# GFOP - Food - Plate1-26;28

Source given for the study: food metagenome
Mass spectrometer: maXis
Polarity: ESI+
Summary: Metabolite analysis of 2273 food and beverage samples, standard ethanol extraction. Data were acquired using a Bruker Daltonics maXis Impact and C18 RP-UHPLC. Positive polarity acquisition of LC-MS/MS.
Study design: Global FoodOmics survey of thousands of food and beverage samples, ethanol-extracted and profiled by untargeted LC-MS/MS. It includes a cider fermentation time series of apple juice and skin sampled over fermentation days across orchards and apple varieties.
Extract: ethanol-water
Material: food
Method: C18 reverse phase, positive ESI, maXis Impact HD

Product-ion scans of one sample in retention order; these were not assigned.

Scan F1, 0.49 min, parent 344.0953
- big peaks [>50%]: 138.0518
- mid-size peaks [10-50%]: 156.0661 / 160.0748 / 182.0406 / 184.0602
- small peaks [<10%]: 137.0576 / 139.0558 / 141.0533 / 158.9969 / 164.0721 / 166.0515 / 167.0735 / 182.0773 / 191.1164 / 209.0767 / 252.0989 / 328.1367 / 344.0970

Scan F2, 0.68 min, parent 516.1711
- big peaks [>50%]: 228.0867
- mid-size peaks [10-50%]: 154.0498 / 210.0757 / 229.0900
- small peaks [<10%]: 138.0907 / 179.0704 / 180.0690 / 355.1017

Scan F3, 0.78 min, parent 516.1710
- big peaks [>50%]: 228.0866
- mid-size peaks [10-50%]: 154.0498 / 210.0764 / 229.0902
- small peaks [<10%]: 155.0529 / 179.0703 / 180.0656

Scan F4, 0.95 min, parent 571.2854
- big peaks [>50%]: 188.0703
- mid-size peaks [10-50%]: 189.0738 / 205.0971
- small peaks [<10%]: 146.0597 / 206.1003

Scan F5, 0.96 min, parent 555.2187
- big peaks [>50%]: 188.0704
- mid-size peaks [10-50%]: 146.0601 / 189.0733 / 205.0969
- small peaks [<10%]: 159.0923 / 206.1002

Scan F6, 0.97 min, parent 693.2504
- big peaks [>50%]: 188.0707
- mid-size peaks [10-50%]: 189.0733 / 205.0968
- small peaks [<10%]: 146.0601 / 159.0933 / 206.0998

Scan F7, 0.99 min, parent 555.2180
- big peaks [>50%]: 188.0705
- mid-size peaks [10-50%]: 189.0748 / 205.0972
- small peaks [<10%]: 146.0601 / 159.0914 / 206.1006

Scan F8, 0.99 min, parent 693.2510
- big peaks [>50%]: 188.0706
- mid-size peaks [10-50%]: 189.0744 / 205.0968
- small peaks [<10%]: 146.0589 / 159.0922 / 206.1013 / 345.1364 / 389.1812

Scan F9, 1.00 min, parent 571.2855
- big peaks [>50%]: 188.0704
- mid-size peaks [10-50%]: 136.0607 / 189.0733 / 205.0967
- small peaks [<10%]: 146.0591 / 159.0924 / 206.0994 / 334.0900

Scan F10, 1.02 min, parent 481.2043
- big peaks [>50%]: 277.1297 / 319.1512
- mid-size peaks [10-50%]: 278.1332 / 302.1260 / 320.1567 / 481.2047
- small peaks [<10%]: 188.0715 / 259.1205 / 284.1150 / 303.1271

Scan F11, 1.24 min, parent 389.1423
- big peaks [>50%]: 177.0551 / 389.1420
- mid-size peaks [10-50%]: 145.0272 / 185.0405 / 227.0868 / 327.1425
- small peaks [<10%]: 109.0290 / 117.0345 / 127.0394 / 146.0316 / 149.0592 / 162.0573 / 174.1407 / 178.0599 / 216.1502 / 230.1391 / 265.0609 / 274.1264

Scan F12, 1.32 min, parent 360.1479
- big peaks [>50%]: 165.0543
- mid-size peaks [10-50%]: 132.0091 / 137.0596 / 175.1100 / 221.1190
- small peaks [<10%]: 81.0713 / 105.0694 / 111.0266 / 117.0008 / 121.0994 / 122.0284 / 133.1003 / 135.1154 / 145.1018 / 163.1117 / 166.0610 / 177.0555 / 202.0931

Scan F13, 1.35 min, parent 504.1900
- big peaks [>50%]: 165.0542 / 203.1066
- mid-size peaks [10-50%]: 149.0605 / 161.0958 / 204.1093 / 221.1171 / 309.0976
- small peaks [<10%]: 162.1006 / 166.0560 / 175.1110 / 207.1372 / 310.1006

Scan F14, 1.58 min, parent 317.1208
- big peaks [>50%]: 317.1204
- mid-size peaks [10-50%]: 149.0600 / 284.1857
- small peaks [<10%]: 85.0305 / 105.0336 / 138.0917 / 177.0553 / 315.1388

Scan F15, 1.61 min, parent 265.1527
- big peaks [>50%]: 145.0281 / 177.0545
- mid-size peaks [10-50%]: 117.0333 / 149.0595
- small peaks [<10%]: 146.0316 / 178.0581

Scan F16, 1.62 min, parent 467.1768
- big peaks [>50%]: 305.1359
- mid-size peaks [10-50%]: 306.1392 / 339.1112
- small peaks [<10%]: 70.0657 / 177.0549 / 265.1497 / 287.1263 / 295.0823 / 309.1031 / 321.1026 / 340.1146

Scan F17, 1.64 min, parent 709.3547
- big peaks [>50%]: 177.0544 / 265.1544
- mid-size peaks [10-50%]: 266.1573
- small peaks [<10%]: 178.0577 / 248.1276

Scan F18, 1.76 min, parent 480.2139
- big peaks [>50%]: 177.0549
- mid-size peaks [10-50%]: 178.0568 / 265.1546
- small peaks [<10%]: 145.0283 / 216.0663 / 248.1268 / 266.1585

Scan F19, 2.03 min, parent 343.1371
- big peaks [>50%]: 128.0714 / 216.1013
- mid-size peaks [10-50%]: 147.0430 / 147.0807 / 165.0919 / 181.0844
- small peaks [<10%]: 119.0819 / 129.0735 / 145.0278 / 174.0901 / 177.0558 / 185.0421 / 200.0710 / 217.1066 / 231.0726 / 299.1111

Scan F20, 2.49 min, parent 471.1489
- big peaks [>50%]: 163.0392
- mid-size peaks [10-50%]: 164.0428 / 179.0340
- small peaks [<10%]: 162.0550

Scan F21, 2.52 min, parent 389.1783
- big peaks [>50%]: 389.1790
- mid-size peaks [10-50%]: 387.1627
- small peaks [<10%]: 121.1024 / 161.1349 / 163.0404 / 177.0526 / 199.1495 / 207.0580 / 227.0829

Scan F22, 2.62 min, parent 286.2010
- big peaks [>50%]: 286.2013
- mid-size peaks [10-50%]: 195.1607 / 196.1694 / 268.1890
- small peaks [<10%]: 95.0872 / 100.0746 / 122.0972 / 164.1448 / 165.1513 / 166.1575 / 178.1596 / 180.1370 / 197.1734 / 201.0519 / 206.0891 / 208.1693 / 232.1704 / 250.1784

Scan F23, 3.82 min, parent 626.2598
- big peaks [>50%]: 380.1706
- mid-size peaks [10-50%]: 218.1176 / 247.0975 / 381.1736 / 623.0324 / 624.0328 / 626.2601
- small peaks [<10%]: 343.0822 / 382.1761 / 463.1244 / 541.0072

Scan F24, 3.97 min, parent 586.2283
- big peaks [>50%]: 380.1700
- mid-size peaks [10-50%]: 207.0652 / 218.1177 / 381.1736 / 586.2278
- small peaks [<10%]: 153.0179 / 175.0387 / 208.0683 / 219.1205 / 273.0760 / 274.0779 / 275.0811 / 382.1753

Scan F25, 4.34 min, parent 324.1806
- big peaks [>50%]: 189.0540
- mid-size peaks [10-50%]: 131.0492 / 175.0370 / 243.0999 / 261.1084
- small peaks [<10%]: 133.0995 / 159.0455 / 173.1301 / 187.0382 / 190.0583 / 191.0678 / 247.0904

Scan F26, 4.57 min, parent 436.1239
- big peaks [>50%]: 189.0546 / 274.0713
- mid-size peaks [10-50%]: 190.0588 / 243.1015 / 261.1115 / 275.0752
- small peaks [<10%]: 105.0326 / 131.0490 / 135.0431 / 144.1021 / 145.1011 / 159.0441 / 173.0594 / 187.0415 / 201.0573 / 244.1020 / 436.1271

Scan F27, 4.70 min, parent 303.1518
- big peaks [>50%]: 303.1516
- mid-size peaks [10-50%]: 256.1013 / 265.1073 / 288.1473 / 294.1463
- small peaks [<10%]: 186.0838 / 189.0533 / 191.0773 / 192.0837 / 197.0744 / 212.0977 / 218.1011 / 227.1037 / 250.1016 / 279.1422 / 285.1405 / 289.1524 / 295.1487

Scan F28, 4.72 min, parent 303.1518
- big peaks [>50%]: 303.1519
- mid-size peaks [10-50%]: 256.1018 / 265.1077 / 288.1458 / 294.1465
- small peaks [<10%]: 186.0817 / 189.0560 / 191.0761 / 197.0758 / 198.0664 / 200.0821 / 206.0813 / 212.0982 / 240.1268 / 250.1008 / 279.1412 / 285.1402 / 289.1527

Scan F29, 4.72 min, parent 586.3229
- big peaks [>50%]: 303.1517 / 586.3228
- mid-size peaks [10-50%]: 355.1965
- small peaks [<10%]: 242.1134 / 294.1467 / 304.1541 / 327.2025 / 454.2661 / 539.3546 / 561.3351 / 567.3483 / 571.3198 / 572.3240 / 575.2853 / 577.3166 / 577.8198 / 578.3186

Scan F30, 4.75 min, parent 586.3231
- big peaks [>50%]: 303.1514 / 586.3221
- mid-size peaks [10-50%]: 177.0537 / 189.0545 / 242.1133 / 327.2029 / 355.1964 / 454.2676 / 561.3364 / 567.3493 / 571.3208
- small peaks [<10%]: 207.0646 / 294.1453 / 304.1529 / 426.2703 / 572.3248 / 577.3136 / 577.8181

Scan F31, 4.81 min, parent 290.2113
- big peaks [>50%]: 273.0623
- mid-size peaks [10-50%]: 230.0453 / 258.0399 / 274.0663 / 288.0863 / 290.2117
- small peaks [<10%]: 206.1169 / 219.0649 / 221.1420 / 244.2048 / 259.0406

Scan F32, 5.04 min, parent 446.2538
- big peaks [>50%]: 228.0868
- mid-size peaks [10-50%]: 154.0496 / 210.0759 / 229.0900 / 446.2557
- small peaks [<10%]: 131.0497 / 134.0610 / 145.0631 / 145.1053 / 157.0668 / 157.0993 / 164.0757 / 188.0507 / 189.0553 / 199.1469 / 217.1522 / 354.0585

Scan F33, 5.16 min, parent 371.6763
- big peaks [>50%]: 340.6561 / 349.6627 / 371.6758
- mid-size peaks [10-50%]: 203.0326 / 230.1176 / 257.1115 / 270.1232 / 285.1422 / 299.1408 / 326.6597 / 327.1607 / 328.1523 / 335.6652 / 341.1584 / 350.1634 / 353.6636 / 362.6699 / 363.1679

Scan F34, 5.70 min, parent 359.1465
- big peaks [>50%]: 359.1463
- mid-size peaks [10-50%]: 313.1040
- small peaks [<10%]: 163.0362 / 189.0596 / 219.0650 / 220.0684 / 221.0730 / 222.0770 / 240.2327 / 242.0523 / 314.1066

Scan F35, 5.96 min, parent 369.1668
- big peaks [>50%]: 369.1672
- mid-size peaks [10-50%]: 185.0209 / 203.0340
- small peaks [<10%]: 95.0845 / 110.0691 / 133.0991 / 137.1332 / 165.0430 / 177.1213 / 186.0257 / 195.1070 / 203.1078 / 207.1324 / 208.1448 / 337.1523 / 337.6542

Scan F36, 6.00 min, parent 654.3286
- big peaks [>50%]: 337.1532
- mid-size peaks [10-50%]: 120.0803 / 262.1182 / 337.6561 / 338.1535 / 347.2070 / 375.2032 / 409.1874 / 494.2758 / 522.2709 / 607.3607 / 635.3553 / 654.3278
- small peaks [<10%]: 205.0972 / 233.1649 / 273.1586 / 318.1794 / 477.2491

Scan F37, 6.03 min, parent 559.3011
- big peaks [>50%]: 177.0544 / 189.0544
- mid-size peaks [10-50%]: 145.0275 / 178.0576 / 243.1010 / 248.1281 / 261.1116 / 312.1793 / 383.2539 / 531.3055 / 559.3013
- small peaks [<10%]: 190.0580 / 249.1312 / 262.1161 / 283.0931 / 384.2603 / 521.2164 / 532.3084

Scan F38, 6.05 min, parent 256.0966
- big peaks [>50%]: 256.0970
- mid-size peaks [10-50%]: 213.0785 / 218.0321 / 241.0713
- small peaks [<10%]: 184.0193 / 188.0251 / 197.0234 / 198.0197 / 198.0545 / 204.0353 / 211.0245 / 227.0358

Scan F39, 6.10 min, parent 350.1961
- big peaks [>50%]: 189.0533
- mid-size peaks [10-50%]: 131.0489 / 190.0578
- small peaks [<10%]: 195.1033 / 203.0697 / 210.1270 / 245.1133

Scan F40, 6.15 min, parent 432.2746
- big peaks [>50%]: 228.0865 / 432.2748
- mid-size peaks [10-50%]: 154.0496 / 210.0765 / 229.0903
- small peaks [<10%]: 155.0527 / 164.0709 / 180.0656 / 372.2522 / 403.1017

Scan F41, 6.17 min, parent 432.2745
- big peaks [>50%]: 154.0498 / 228.0864 / 432.2747
- mid-size peaks [10-50%]: 210.0760 / 229.0892
- small peaks [<10%]: 138.0910 / 155.0513 / 180.0648 / 403.1020

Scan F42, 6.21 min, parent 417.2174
- big peaks [>50%]: 200.1071
- mid-size peaks [10-50%]: 158.0598 / 172.1118 / 201.1099 / 203.0333 / 389.0868
- small peaks [<10%]: 130.0634 / 132.0444 / 135.1144 / 182.0963 / 198.0936 / 204.0393 / 215.0346 / 325.1345 / 361.0865 / 381.1959 / 390.0872 / 404.1070

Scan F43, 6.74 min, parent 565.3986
- big peaks [>50%]: 356.2367 / 356.7383
- mid-size peaks [10-50%]: 357.2402 / 365.2415 / 365.7431
- small peaks [<10%]: 265.1631 / 314.1897 / 321.7010 / 322.2038 / 347.2324 / 366.2445 / 456.3145 / 456.8172

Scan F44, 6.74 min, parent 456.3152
- big peaks [>50%]: 241.1563 / 356.2368 / 356.7390
- mid-size peaks [10-50%]: 259.1664 / 265.1631 / 314.1898 / 314.6913 / 321.7014 / 357.2396 / 365.2406 / 365.7427
- small peaks [<10%]: 242.1600 / 247.1541 / 256.1587 / 315.1933 / 322.2031 / 323.1937 / 366.2423

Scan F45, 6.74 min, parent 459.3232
- big peaks [>50%]: 241.1561 / 356.2364
- mid-size peaks [10-50%]: 242.1594 / 259.1664 / 265.1632 / 314.1899 / 314.6909 / 356.7382 / 357.2392 / 365.2415 / 365.7435
- small peaks [<10%]: 256.1582 / 260.1707 / 315.1940 / 321.7013 / 322.2040 / 350.2394

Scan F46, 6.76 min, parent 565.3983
- big peaks [>50%]: 356.2365 / 356.7386
- mid-size peaks [10-50%]: 357.2399 / 365.2415 / 365.7429
- small peaks [<10%]: 265.1634 / 314.1901 / 321.7014 / 322.2029 / 366.2446 / 456.3152 / 456.8161

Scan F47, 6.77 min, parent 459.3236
- big peaks [>50%]: 241.1560 / 356.2368 / 356.7381
- mid-size peaks [10-50%]: 242.1596 / 259.1664 / 265.1640 / 314.1897 / 314.6914 / 321.7010 / 357.2402 / 365.2422 / 365.7433
- small peaks [<10%]: 203.0339 / 256.1585 / 260.1706 / 315.1941 / 322.2021 / 323.1943

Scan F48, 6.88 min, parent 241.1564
- big peaks [>50%]: 131.0483 / 189.0550
- mid-size peaks [10-50%]: 103.0533 / 145.0643 / 159.0437 / 175.0380 / 185.0595 / 187.0385 / 201.0566 / 213.0542
- small peaks [<10%]: 115.0544 / 117.0710 / 128.0629 / 129.0689 / 132.0509 / 141.0705 / 161.0594 / 173.0588

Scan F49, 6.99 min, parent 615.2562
- big peaks [>50%]: 615.2576
- mid-size peaks [10-50%]: 153.1281 / 189.0549 / 203.0340 / 212.0438 / 227.2004 / 243.1014 / 261.1111 / 283.0972 / 284.0974 / 301.1052 / 302.1101 / 453.2247 / 454.2310
- small peaks [<10%]: 242.0521 / 262.1154 / 331.2133 / 411.1635

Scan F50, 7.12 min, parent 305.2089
- big peaks [>50%]: 181.0497
- mid-size peaks [10-50%]: 163.0395 / 189.0543
- small peaks [<10%]: 135.0445 / 139.0386 / 164.0450 / 182.0514

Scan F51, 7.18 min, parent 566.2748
- big peaks [>50%]: 189.0543 / 261.1119
- mid-size peaks [10-50%]: 190.0581 / 243.1015 / 262.1146
- small peaks [<10%]: 244.1050 / 279.1212

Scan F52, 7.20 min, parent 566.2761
- big peaks [>50%]: 189.0544 / 261.1118
- mid-size peaks [10-50%]: 190.0577 / 243.1012 / 262.1146
- small peaks [<10%]: 244.1054 / 279.1223

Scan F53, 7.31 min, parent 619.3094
- big peaks [>50%]: 540.0068 / 619.3104
- mid-size peaks [10-50%]: 393.9725 / 455.9880 / 475.9924 / 477.9870 / 558.0164
- small peaks [<10%]: 133.0856 / 219.0658 / 235.1723 / 291.9379 / 331.9502 / 351.9612 / 413.9749 / 415.9733 / 499.3671 / 541.0070 / 617.3626

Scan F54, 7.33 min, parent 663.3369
- big peaks [>50%]: 663.3351
- small peaks [<10%]: 133.0860 / 177.1205 / 203.0355 / 219.0649 / 220.0640 / 273.1123 / 291.1204 / 543.3816 / 544.3856 / 561.4021 / 562.3990 / 563.4060 / 622.0271 / 661.3962

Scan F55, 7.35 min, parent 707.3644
- big peaks [>50%]: 707.3617
- small peaks [<10%]: 133.0855 / 335.0768 / 353.0897 / 587.4203 / 605.4288 / 606.4290 / 607.4277 / 608.4237 / 704.3386 / 705.3293

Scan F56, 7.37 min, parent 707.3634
- big peaks [>50%]: 707.3610
- mid-size peaks [10-50%]: 335.0794
- small peaks [<10%]: 133.0875 / 177.1115 / 203.1793 / 219.1767 / 317.0678 / 336.0872 / 353.0914 / 371.0600 / 373.0517 / 587.4086 / 605.4224 / 606.4371 / 607.4303 / 704.3491 / 704.4207

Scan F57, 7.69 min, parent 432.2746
- big peaks [>50%]: 189.0546
- mid-size peaks [10-50%]: 190.0571 / 243.1020 / 261.1111
- small peaks [<10%]: 131.0479 / 187.0420 / 219.1723 / 244.1002 / 262.1152 / 403.1111

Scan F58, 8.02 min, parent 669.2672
- big peaks [>50%]: 315.1205 / 669.2659
- mid-size peaks [10-50%]: 287.1264 / 316.1203 / 377.1301 / 400.1825 / 467.2399 / 468.2463 / 622.0284
- small peaks [<10%]: 288.1265 / 301.1002 / 317.1216 / 329.1327 / 378.1412 / 395.1694 / 469.2484 / 623.0359

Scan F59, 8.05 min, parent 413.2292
- big peaks [>50%]: 413.2301
- mid-size peaks [10-50%]: 283.0915
- small peaks [<10%]: 189.0552

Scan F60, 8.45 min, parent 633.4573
- big peaks [>50%]: 633.4554
- small peaks [<10%]: 301.1059

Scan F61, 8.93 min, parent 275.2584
- big peaks [>50%]: 189.0540
- mid-size peaks [10-50%]: 131.0488 / 159.0431 / 243.1004
- small peaks [<10%]: 153.0188 / 187.0389 / 190.0564 / 231.0515 / 259.0460

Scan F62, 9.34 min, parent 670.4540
- big peaks [>50%]: 670.4537
- mid-size peaks [10-50%]: 622.0290
- small peaks [<10%]: 389.2558 / 505.3271 / 575.5071 / 667.3951

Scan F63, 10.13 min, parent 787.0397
- big peaks [>50%]: 787.0398
- mid-size peaks [10-50%]: 184.0735 / 785.5275
- small peaks [<10%]: 117.0921 / 157.1066 / 185.0717 / 186.1223 / 283.0962 / 331.2100 / 365.1060 / 389.2488 / 447.3019 / 563.3743 / 603.5350 / 619.4015 / 621.4161 / 679.4432 / 737.4987

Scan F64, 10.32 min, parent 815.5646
- big peaks [>50%]: 815.5590
- small peaks [<10%]: 117.0898 / 175.1317 / 184.0740 / 215.1400 / 233.1779 / 283.0932 / 331.2129 / 389.2533 / 447.2949 / 505.3373 / 563.3741 / 564.3880 / 621.4266 / 679.4594 / 680.4683 / 737.4996 / 796.5554

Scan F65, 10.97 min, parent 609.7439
- big peaks [>50%]: 609.7474
- small peaks [<10%]: 409.2644 / 438.2877 / 447.2964 / 458.3079 / 608.1831

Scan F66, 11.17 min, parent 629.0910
- big peaks [>50%]: 629.0933
- small peaks [<10%]: 313.1969 / 351.2253 / 380.7475 / 389.2451 / 409.2689 / 438.2910 / 447.2948 / 467.3078 / 505.3340 / 525.8574 / 563.3749

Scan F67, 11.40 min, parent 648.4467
- big peaks [>50%]: 648.4406
- small peaks [<10%]: 233.1707 / 351.2206 / 389.2581 / 409.2627 / 409.7665 / 447.2967 / 467.3079 / 496.8327 / 505.3337 / 563.3670 / 583.3886 / 621.4210 / 632.9524

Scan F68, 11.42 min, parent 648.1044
- big peaks [>50%]: 648.1064
- small peaks [<10%]: 157.1013 / 175.1322 / 283.0943 / 342.2219 / 351.2290 / 380.2496 / 389.2480 / 409.2653 / 438.2925 / 447.2947 / 467.3051 / 496.3289 / 505.3303 / 563.3704 / 621.4259 / 632.4274 / 646.5539

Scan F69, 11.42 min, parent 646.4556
- big peaks [>50%]: 389.2519 / 409.2677 / 467.3077 / 505.3264 / 525.3486 / 563.3723 / 621.4301
- mid-size peaks [10-50%]: 87.0438 / 331.2060 / 342.2150 / 438.2931 / 447.2901 / 506.3379

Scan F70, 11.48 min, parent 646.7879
- big peaks [>50%]: 313.1937 / 380.2492 / 389.2508 / 409.2669 / 496.3431
- mid-size peaks [10-50%]: 371.2456 / 467.3038 / 505.3325

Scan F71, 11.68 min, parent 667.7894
- big peaks [>50%]: 667.7864
- small peaks [<10%]: 371.2411 / 380.2423 / 380.7480 / 394.2429 / 409.2676 / 417.2464 / 438.2854 / 438.7903 / 447.2919 / 481.3167 / 505.3354 / 525.3539 / 533.3265 / 554.3735 / 563.3787 / 621.4156 / 651.4363

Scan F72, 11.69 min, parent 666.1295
- big peaks [>50%]: 380.2438 / 389.2477 / 409.2692 / 409.7638 / 467.8046 / 496.3349 / 505.3274 / 510.5616 / 533.3308 / 554.8658 / 621.4174 / 652.1061

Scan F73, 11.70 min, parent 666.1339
- big peaks [>50%]: 438.2902 / 447.2895 / 481.8072 / 505.3324 / 621.4232 / 651.4338
- mid-size peaks [10-50%]: 157.1237 / 255.1523 / 438.7892 / 475.2916 / 554.3661 / 563.3769 / 591.3785 / 622.0146 / 663.5084

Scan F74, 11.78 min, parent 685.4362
- big peaks [>50%]: 685.4365
- small peaks [<10%]: 683.4393
